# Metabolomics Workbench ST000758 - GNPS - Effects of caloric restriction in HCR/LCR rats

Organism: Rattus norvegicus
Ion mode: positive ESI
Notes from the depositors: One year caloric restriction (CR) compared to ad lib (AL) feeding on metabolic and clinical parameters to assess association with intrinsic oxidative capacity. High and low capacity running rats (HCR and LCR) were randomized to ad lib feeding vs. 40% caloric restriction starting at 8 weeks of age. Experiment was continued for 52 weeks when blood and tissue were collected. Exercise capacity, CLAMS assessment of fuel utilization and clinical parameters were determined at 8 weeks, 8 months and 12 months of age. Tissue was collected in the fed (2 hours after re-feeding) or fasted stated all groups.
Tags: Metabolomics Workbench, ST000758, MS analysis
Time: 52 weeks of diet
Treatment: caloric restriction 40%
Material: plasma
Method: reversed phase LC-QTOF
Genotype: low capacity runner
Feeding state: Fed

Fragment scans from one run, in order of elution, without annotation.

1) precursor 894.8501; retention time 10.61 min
masses = np.array([88.113, 577.520, 578.518, 829.666, 847.666, 859.703, 877.718, 894.841])
heights = np.array([203, 6, 9, 6, 16, 14, 11, 999])

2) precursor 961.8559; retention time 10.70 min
masses = np.array([88.113, 102.129, 103.132, 907.766, 944.801, 958.806])
heights = np.array([167, 999, 117, 88, 84, 35])

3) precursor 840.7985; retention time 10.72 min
masses = np.array([239.239, 524.468, 537.487, 538.493, 539.470, 539.492, 539.516, 551.502, 552.505, 553.508, 565.517, 566.523, 567.525, 579.536, 580.524, 580.543, 581.536, 581.573, 595.548, 780.599, 840.788])
heights = np.array([8, 7, 36, 45, 6, 28, 13, 56, 117, 100, 110, 222, 284, 20, 7, 48, 60, 8, 25, 9, 999])

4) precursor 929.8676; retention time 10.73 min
masses = np.array([263.237, 574.490, 577.520, 578.522, 599.500, 600.506, 601.518, 602.522, 603.534, 604.537, 605.550, 606.553, 627.533, 628.537, 629.550, 630.554, 631.565, 632.569, 633.579, 634.585, 655.567, 656.568, 894.800, 912.807, 926.834])
heights = np.array([25, 28, 53, 85, 130, 228, 379, 717, 93, 167, 59, 108, 95, 205, 484, 954, 482, 999, 43, 87, 62, 158, 75, 621, 27])

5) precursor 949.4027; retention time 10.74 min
masses = np.array([88.112, 102.130, 611.873, 612.884, 613.889, 643.934, 644.942, 645.950, 646.932, 646.955, 647.313, 829.728, 830.725, 946.344, 949.403])
heights = np.array([12, 24, 9, 128, 72, 19, 290, 148, 9, 8, 6, 7, 11, 8, 999])

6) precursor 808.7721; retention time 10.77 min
masses = np.array([319.196, 320.199, 337.209, 369.352, 370.355, 379.216, 380.215, 509.495, 535.511, 537.524, 549.488, 551.500, 563.536, 747.558, 748.562, 791.750, 808.775])
heights = np.array([89, 67, 25, 98, 103, 46, 37, 62, 221, 88, 35, 54, 71, 31, 999, 52, 210])

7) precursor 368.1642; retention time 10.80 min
masses = np.array([88.114, 88.122, 102.134, 149.025, 159.120, 221.081, 242.194, 281.091, 333.264, 333.293, 351.296])
heights = np.array([68, 137, 343, 296, 122, 216, 151, 163, 177, 89, 999])

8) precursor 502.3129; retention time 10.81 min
masses = np.array([88.113, 133.089, 369.344, 485.354, 502.316])
heights = np.array([411, 32, 32, 97, 999])

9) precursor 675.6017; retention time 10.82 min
masses = np.array([133.102, 149.134, 207.137, 221.147, 287.237, 305.249, 360.348, 369.358, 369.368, 370.365, 371.365, 383.333, 387.326, 528.277, 546.330, 582.217, 615.180, 616.183, 640.629, 640.657, 658.484, 675.611])
heights = np.array([16, 17, 30, 42, 36, 254, 98, 158, 27, 27, 27, 14, 14, 48, 33, 17, 215, 337, 519, 107, 271, 999])

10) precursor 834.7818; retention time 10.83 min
masses = np.array([184.077, 313.275, 369.351, 533.501, 535.508, 537.521, 547.468, 561.522, 563.541, 575.503, 577.517, 577.545, 589.569, 591.575, 605.559, 774.577, 781.826, 799.770, 799.852, 817.772, 817.817, 817.908, 834.784])
heights = np.array([20, 23, 34, 60, 243, 790, 62, 968, 154, 200, 163, 49, 26, 44, 56, 151, 26, 31, 43, 226, 71, 31, 999])

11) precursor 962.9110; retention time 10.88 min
masses = np.array([60.083, 88.113, 102.128, 579.530, 624.504, 843.711, 927.795, 945.780, 945.807, 959.722, 959.829, 962.904])
heights = np.array([8, 29, 231, 12, 12, 21, 12, 11, 8, 11, 8, 999])

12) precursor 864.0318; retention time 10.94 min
masses = np.array([561.529, 562.532, 563.539, 564.542, 565.559, 566.560, 577.501, 577.526, 577.555, 578.524, 589.548, 589.566, 590.559, 591.569, 603.533, 604.542, 606.547, 762.607, 828.832, 828.859, 846.791, 846.833, 846.928])
heights = np.array([74, 127, 737, 999, 138, 233, 23, 27, 23, 71, 86, 25, 341, 32, 92, 157, 28, 33, 29, 62, 198, 50, 21])
